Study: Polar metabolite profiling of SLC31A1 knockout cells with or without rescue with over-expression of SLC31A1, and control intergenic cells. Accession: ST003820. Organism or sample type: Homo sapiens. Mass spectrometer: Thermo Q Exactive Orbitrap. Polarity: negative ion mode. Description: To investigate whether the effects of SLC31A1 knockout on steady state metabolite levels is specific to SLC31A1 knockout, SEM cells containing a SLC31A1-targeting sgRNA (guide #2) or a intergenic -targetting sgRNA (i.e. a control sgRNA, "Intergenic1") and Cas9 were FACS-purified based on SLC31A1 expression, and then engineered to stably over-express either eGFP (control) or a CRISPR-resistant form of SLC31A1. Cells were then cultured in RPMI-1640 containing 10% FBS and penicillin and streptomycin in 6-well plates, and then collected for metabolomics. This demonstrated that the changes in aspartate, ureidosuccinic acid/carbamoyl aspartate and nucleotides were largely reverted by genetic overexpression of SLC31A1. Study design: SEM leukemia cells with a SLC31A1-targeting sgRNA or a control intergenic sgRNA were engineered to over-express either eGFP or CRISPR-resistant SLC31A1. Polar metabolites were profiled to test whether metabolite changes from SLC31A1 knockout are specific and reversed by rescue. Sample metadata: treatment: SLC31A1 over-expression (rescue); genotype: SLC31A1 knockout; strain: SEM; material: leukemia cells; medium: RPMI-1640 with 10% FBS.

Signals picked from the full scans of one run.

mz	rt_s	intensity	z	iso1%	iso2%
80.012	361	3.2e5	-	-	-
384.976	363	1.8e6	1	19	-
464.004	363	1.2e6	1	28	-
153.992	363	8.4e5	-	-	-
87.009	363	4.5e5	-	-	-
480.072	363	4.4e5	-	-	-
216.992	363	4.3e5	-	-	-
91.029	363	4.3e5	-	-	-
157.123	363	3.9e5	-	-	-
154.004	364	5.0e5	-	-	-
84.443	364	4.1e5	-	-	-
410.960	364	3.4e5	-	-	-
395.008	365	7.6e5	-	-	-
395.995	365	6.0e5	-	-	-
394.916	365	5.6e5	-	-	-
307.004	365	3.1e5	-	-	-
148.044	369	6.1e5	-	-	-
362.975	369	4.2e5	-	-	-
84.444	369	3.6e5	-	-	-
277.944	372	9.3e5	-	-	-
583.015	372	6.9e5	-	-	-
177.041	372	5.1e5	-	-	-
129.019	372	4.9e5	-	-	-
472.943	372	4.5e5	-	-	-
183.013	372	4.2e5	-	-	-
198.986	372	3.1e5	-	-	-
115.021	374	5.3e5	-	-	-
109.041	374	3.9e5	-	-	-
287.923	374	3.9e5	-	-	-
157.062	375	9.9e5	-	-	-
395.995	377	3.7e5	-	-	-
154.015	377	6.0e5	-	-	-
261.042	377	4.6e5	-	-	-
112.015	377	3.5e5	-	-	-
301.020	379	4.8e5	-	-	-
203.083	380	3.0e6	-	-	-
273.977	380	1.5e6	-	-	-
275.980	380	1.5e6	-	-	-
303.975	380	1.3e6	-	-	-
261.981	380	1.2e6	-	-	-
395.008	380	1.0e6	-	-	-
351.979	380	9.9e5	-	-	-
813.922	380	9.4e5	1	53	-
394.923	380	9.4e5	-	-	-
394.757	380	9.3e5	-	-	-
153.991	380	8.2e5	-	-	-
200.018	380	7.7e5	-	-	-
395.941	380	7.2e5	-	-	-
834.901	380	6.9e5	-	-	-
139.989	380	6.9e5	-	-	-
306.967	380	6.6e5	-	-	-
352.972	380	6.5e5	-	-	-
89.027	380	6.4e5	-	-	-
87.996	380	6.3e5	-	-	-
432.921	380	5.4e5	-	-	-
181.992	380	5.0e5	-	-	-
321.986	380	4.6e5	-	-	-
396.934	380	4.6e5	-	-	-
219.969	380	4.0e5	-	-	-
394.908	380	3.8e5	-	-	-
87.995	380	3.7e5	-	-	-
461.905	380	3.7e5	-	-	-
277.990	380	3.5e5	-	-	-
307.004	380	3.4e5	-	-	-
164.072	380	3.4e5	-	-	-
154.058	382	2.1e6	-	-	-
122.025	382	7.5e5	-	-	-
394.750	382	5.1e5	-	-	-
428.932	383	7.1e5	-	-	-
309.916	383	4.0e5	-	-	-
204.086	383	3.8e5	-	-	-
258.921	383	3.1e5	-	-	-
148.044	385	2.4e6	-	-	-
198.041	387	5.2e5	-	-	-
395.015	387	4.0e5	-	-	-
568.982	387	3.7e5	-	-	-
167.994	387	3.3e5	-	-	-
856.883	388	3.3e5	-	-	-
144.030	390	4.2e5	-	-	-
98.743	391	7.7e5	-	-	-
459.907	391	6.3e5	-	-	-
122.025	393	5.9e5	-	-	-
495.977	394	4.0e5	-	-	-
156.001	394	3.5e5	-	-	-
87.885	396	9.0e5	-	-	-
139.051	396	7.4e5	-	-	-
295.885	396	6.0e5	-	-	-
83.025	396	4.8e5	-	-	-
814.918	396	3.5e5	-	-	-
498.951	398	3.6e5	-	-	-
460.901	399	1.9e6	-	-	-
185.987	399	3.3e5	-	-	-
458.903	400	3.5e6	-	-	-
155.010	401	4.2e5	-	-	-
123.902	401	3.6e5	-	-	-
169.008	402	4.0e5	-	-	-
201.026	407	1.1e6	-	-	-
141.017	407	7.5e5	-	-	-
599.951	407	3.6e5	-	-	-
99.006	409	4.7e5	-	-	-
213.013	409	3.4e5	-	-	-
75.009	410	2.7e6	-	-	-
112.999	410	4.4e5	-	-	-
279.060	410	3.1e5	-	-	-
229.987	412	3.1e6	-	-	-
394.987	412	1.9e6	-	-	-
394.931	412	1.8e6	-	-	-
398.968	412	1.1e6	-	-	-
273.977	412	1.0e6	-	-	-
275.979	412	9.2e5	-	-	-
395.172	412	9.1e5	-	-	-
394.916	412	8.6e5	-	-	-
394.750	412	7.0e5	-	-	-
372.958	412	6.9e5	-	-	-
261.981	412	6.9e5	-	-	-
472.944	412	3.4e5	-	-	-
163.025	412	2.6e6	-	-	-
434.129	412	2.2e6	1	22	-
134.048	412	4.2e5	-	-	-
394.758	412	4.2e5	-	-	-
395.179	412	3.5e5	-	-	-
206.067	412	3.1e5	-	-	-
651.091	413	4.3e5	-	-	-
466.002	413	3.8e5	-	-	-
569.977	413	3.5e5	-	-	-
760.964	414	2.7e6	1	44	21
378.988	414	2.4e6	-	-	-
782.946	414	2.2e6	1	33	-
117.019	414	1.5e6	-	-	-
368.982	414	1.5e6	-	-	-
261.042	414	9.6e5	-	-	-
468.965	414	9.0e5	-	-	-
309.047	414	7.1e5	-	-	-
335.043	414	6.9e5	-	-	-
373.018	414	5.7e5	-	-	-
537.009	414	5.3e5	-	-	-
324.000	414	5.1e5	-	-	-
266.999	414	5.1e5	-	-	-
239.060	414	4.9e5	-	-	-
245.971	414	4.7e5	-	-	-
234.062	414	4.6e5	-	-	-
344.977	414	4.4e5	-	-	-
317.067	414	3.5e5	-	-	-
421.014	414	3.5e5	-	-	-
492.897	414	3.4e5	-	-	-
328.014	414	3.1e5	-	-	-
291.008	415	1.6e6	-	-	-
318.064	415	1.3e6	-	-	-
417.008	415	3.4e5	-	-	-
752.972	415	3.2e6	1	38	33
386.973	415	3.0e6	1	13	-
774.961	415	2.5e6	1	35	24
389.012	415	2.5e6	1	12	-
744.987	415	2.3e6	-	-	-
116.035	415	2.3e6	-	-	-
173.009	415	2.3e6	-	-	-
133.014	415	1.6e6	-	-	-
292.011	415	1.5e6	-	-	-
91.249	415	1.3e6	-	-	-
128.039	415	1.3e6	-	-	-
129.019	415	1.2e6	-	-	-
229.959	415	1.2e6	-	-	-
122.007	415	1.2e6	-	-	-
153.031	415	1.1e6	-	-	-
130.015	415	1.1e6	-	-	-
201.041	415	1.0e6	-	-	-
150.017	415	8.9e5	-	-	-
324.018	415	8.7e5	-	-	-
227.961	415	8.7e5	-	-	-
103.004	415	8.7e5	-	-	-
125.036	415	8.6e5	-	-	-
123.015	415	8.5e5	-	-	-
567.020	415	8.2e5	-	-	-
255.996	415	7.8e5	-	-	-
359.002	415	7.5e5	-	-	-
129.032	415	6.9e5	-	-	-
319.048	415	6.8e5	-	-	-
442.969	415	6.2e5	-	-	-
233.030	415	6.0e5	-	-	-
297.009	415	5.1e5	-	-	-
395.063	415	5.1e5	-	-	-
187.072	415	5.0e5	-	-	-
134.049	415	5.0e5	-	-	-
275.041	415	4.9e5	-	-	-
139.015	415	4.7e5	-	-	-
111.020	415	4.7e5	-	-	-
342.983	415	4.7e5	-	-	-
183.013	415	4.6e5	-	-	-
111.009	415	3.8e5	-	-	-
348.074	415	3.8e5	-	-	-
559.034	415	3.7e5	-	-	-
241.020	416	3.3e6	1	15	-
349.059	416	9.9e5	-	-	-
87.009	417	2.5e6	-	-	-
150.002	417	2.5e6	-	-	-
167.005	417	2.0e6	-	-	-
197.031	417	2.0e6	-	-	-
140.986	417	1.6e6	-	-	-
119.035	417	1.3e6	-	-	-
155.046	417	9.3e5	-	-	-
